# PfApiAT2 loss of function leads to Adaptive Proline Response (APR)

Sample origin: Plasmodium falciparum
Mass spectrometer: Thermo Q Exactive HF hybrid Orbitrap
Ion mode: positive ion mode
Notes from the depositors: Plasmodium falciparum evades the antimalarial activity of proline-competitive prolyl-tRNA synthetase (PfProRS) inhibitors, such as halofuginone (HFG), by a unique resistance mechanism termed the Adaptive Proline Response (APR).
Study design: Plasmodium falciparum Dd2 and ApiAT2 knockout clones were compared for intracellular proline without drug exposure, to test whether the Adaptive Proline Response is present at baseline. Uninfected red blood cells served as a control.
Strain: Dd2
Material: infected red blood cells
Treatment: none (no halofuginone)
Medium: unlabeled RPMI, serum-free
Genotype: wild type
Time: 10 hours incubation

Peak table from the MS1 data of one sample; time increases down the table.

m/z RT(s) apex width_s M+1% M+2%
95.044 527 3.0e5 5 - -
204.111 527 2.5e5 5 - -
196.181 528 4.6e5 4 13 -
187.219 529 2.6e5 2 - -
144.982 529 1.5e6 2 - -
112.006 529 1.2e6 2 - -
530.282 530 1.4e6 8 29 8
256.639 530 7.0e5 7 - -
145.049 530 3.3e5 5 - -
187.219 530 2.5e5 2 - -
140.961 531 3.6e5 38 - -
118.086 531 1.8e6 6 - -
125.986 532 9.7e5 1 - -
146.165 532 1.4e6 11 - -
186.213 532 5.7e5 9 - -
187.219 532 3.0e5 5 - -
142.948 532 2.5e5 7 - -
128.019 535 1.8e6 3 - -
440.250 535 1.2e6 4 23 -
353.219 535 1.1e6 8 24 -
218.984 535 5.7e5 11 - -
244.129 535 5.1e5 3 - -
288.289 535 4.6e5 56 - -
368.228 535 4.0e5 5 18 -
396.261 535 3.2e5 8 24 -
391.284 535 3.1e5 9 - -
102.034 535 2.6e5 2 - -
111.039 536 2.4e5 2 - -
118.065 536 7.7e5 7 - -
208.039 537 9.2e5 15 - -
187.218 537 3.0e5 5 - -
232.928 537 4.0e5 9 - -
214.079 537 3.3e5 14 - -
122.547 538 3.8e5 9 - -
111.039 538 3.0e5 5 - -
185.023 538 7.4e5 13 - -
102.034 538 3.7e5 5 - -
168.016 538 3.2e5 14 - -
99.531 538 2.4e5 5 - -
273.954 538 2.4e5 9 - -
129.979 539 3.3e5 13 - -
220.934 539 2.5e5 14 - -
248.149 539 8.4e5 4 12 -
214.917 539 6.3e5 6 - -
177.958 539 4.9e5 13 - -
140.068 539 4.3e5 2 - -
255.944 539 4.0e5 9 - -
162.119 539 2.8e5 4 - -
136.931 539 2.4e5 9 - -
124.087 539 1.8e6 1 - -
144.982 540 1.7e6 4 - -
104.107 540 1.0e6 4 - -
213.123 540 6.2e5 8 14 -
195.968 540 4.5e5 13 - -
214.079 540 3.8e5 14 - -
164.116 540 2.6e5 5 - -
119.090 541 1.6e6 3 - -
124.087 541 1.5e6 2 - -
104.107 541 9.1e5 5 - -
163.133 542 1.7e6 48 - -
138.055 542 5.8e5 4 11 -
189.135 542 4.0e5 3 - -
124.087 543 1.8e6 11 - -
144.982 543 1.8e6 6 - -
118.065 543 7.7e5 13 - -
186.230 543 7.4e5 64 - -
146.980 543 7.3e5 22 - -
152.947 543 6.1e5 13 - -
149.023 543 4.6e5 113 - -
185.115 543 4.0e5 40 - -
107.070 543 4.0e5 52 - -
126.990 543 3.9e5 12 - -
193.973 543 3.8e5 12 - -
203.219 543 3.2e5 134 - -
187.219 543 3.0e5 7 18 -
90.526 543 2.6e5 2 - -
118.082 543 2.5e5 4 - -
186.213 544 6.7e5 17 - -
118.082 544 2.7e5 2 - -
140.068 545 9.6e5 6 - -
144.982 547 1.5e6 3 - -
265.177 547 1.3e6 13 - -
186.214 547 6.4e5 9 - -
186.228 547 5.2e5 23 - -
309.137 547 3.5e5 5 - -
139.097 547 2.6e5 5 - -
156.042 548 7.8e5 6 6 12
188.074 548 3.2e5 3 - -
140.068 548 1.9e6 2 - -
177.134 548 1.5e6 6 8 -
118.092 549 3.4e5 6 - -
186.213 550 6.2e5 9 - -
206.140 550 2.7e5 12 - -
214.100 550 3.5e5 28 - -
187.218 551 2.9e5 2 - -
142.026 552 4.7e5 9 - -
84.960 552 1.4e6 2 - -
118.065 552 7.5e5 1 - -
186.213 552 5.3e5 5 - -
84.960 553 1.5e6 9 - -
144.982 554 1.5e6 7 - -
118.065 554 7.3e5 3 - -
214.079 554 3.3e5 7 - -
187.218 555 2.6e5 6 - -
118.065 556 7.7e5 3 - -
375.223 556 6.5e5 7 20 -
142.026 556 5.6e5 32 - -
124.087 556 1.2e6 1 - -
124.087 558 1.1e6 3 - -
186.213 558 5.8e5 10 - -
157.170 558 1.6e6 4 10 -
118.065 559 7.7e5 5 - -
131.129 559 4.2e5 3 - -
292.197 560 5.5e5 4 - -
197.101 560 8.2e5 4 8 -
130.097 560 5.0e5 6 - -
349.230 560 3.0e5 3 - -
187.219 560 2.8e5 9 - -
144.982 560 1.1e6 2 - -
176.116 561 1.3e6 6 8 -
158.092 561 5.7e5 6 - -
124.087 562 1.1e6 4 - -
84.960 562 1.0e6 2 - -
324.059 562 3.0e5 6 - -
132.102 562 1.5e6 2 - -
147.076 564 7.4e5 7 - -
110.071 564 8.3e5 2 - -
72.081 564 2.9e5 4 - -
279.154 564 4.6e5 4 14 -
260.160 564 2.7e5 4 - -
147.076 565 6.6e5 5 8 -
186.213 565 5.8e5 6 - -
333.063 565 3.4e5 7 - -
133.097 565 1.1e6 2 - -
86.096 566 2.8e5 2 - -
332.561 566 1.2e6 9 9 -
686.097 566 4.6e5 6 - -
70.065 566 3.0e5 1 - -
542.068 566 2.8e5 8 - -
89.107 567 8.5e5 1 - -
186.213 567 6.3e5 11 - -
110.071 567 1.7e6 5 7 -
115.087 567 9.8e5 4 6 -
178.059 567 6.7e5 12 7 -
86.096 568 1.2e6 2 - -
84.960 568 9.2e5 36 - -
104.107 568 4.0e5 24 - -
666.121 568 2.5e5 9 - -
73.084 568 4.5e5 1 - -
186.214 569 6.5e5 3 - -
187.219 569 3.0e5 3 - -
227.114 570 3.1e5 5 15 -
186.213 570 7.6e5 11 - -
124.087 570 9.8e5 2 - -
144.982 571 9.2e5 2 - -
124.059 571 3.5e5 9 - -
118.065 571 7.7e5 11 - -
103.123 572 1.1e6 4 8 -
417.197 572 8.9e5 7 19 -
84.081 573 3.6e5 2 - -
255.145 573 2.4e5 5 - -
110.071 574 6.9e5 6 - -
129.102 574 3.1e5 4 - -
347.121 574 3.1e5 6 - -
310.168 574 4.4e5 7 21 -
427.187 574 2.4e5 5 - -
331.147 575 1.1e6 6 - -
169.094 575 4.4e5 5 - -
84.081 575 4.3e5 3 - -
246.181 576 3.4e5 3 18 -
187.219 577 3.1e5 6 - -
144.982 577 9.5e5 6 - -
167.013 578 1.4e6 12 - -
214.100 578 4.7e5 53 - -
124.087 579 1.0e6 9 - -
144.982 579 1.0e6 2 - -
144.982 580 9.5e5 4 - -
187.219 580 2.5e5 4 - -
319.072 581 2.8e5 20 - -
118.065 582 7.5e5 3 - -
298.150 582 3.6e5 4 14 -
214.079 582 4.0e5 27 - -
141.066 582 3.6e5 6 - -
124.087 583 9.0e5 2 - -
186.213 583 6.5e5 6 - -
186.213 585 6.2e5 6 - -
118.065 585 8.0e5 2 - -
187.218 585 2.9e5 3 - -
124.087 586 9.8e5 4 - -
143.997 586 5.1e5 3 - -
147.076 586 3.9e5 29 - -
118.065 587 7.7e5 2 - -
144.982 587 9.5e5 1 - -
143.997 588 5.6e5 37 7 -
144.982 589 1.1e6 1 - -
186.214 589 7.3e5 7 - -
83.060 589 4.4e5 20 - -
125.987 590 1.8e6 2 - -
167.013 590 1.2e6 14 - -
118.065 590 8.3e5 3 - -
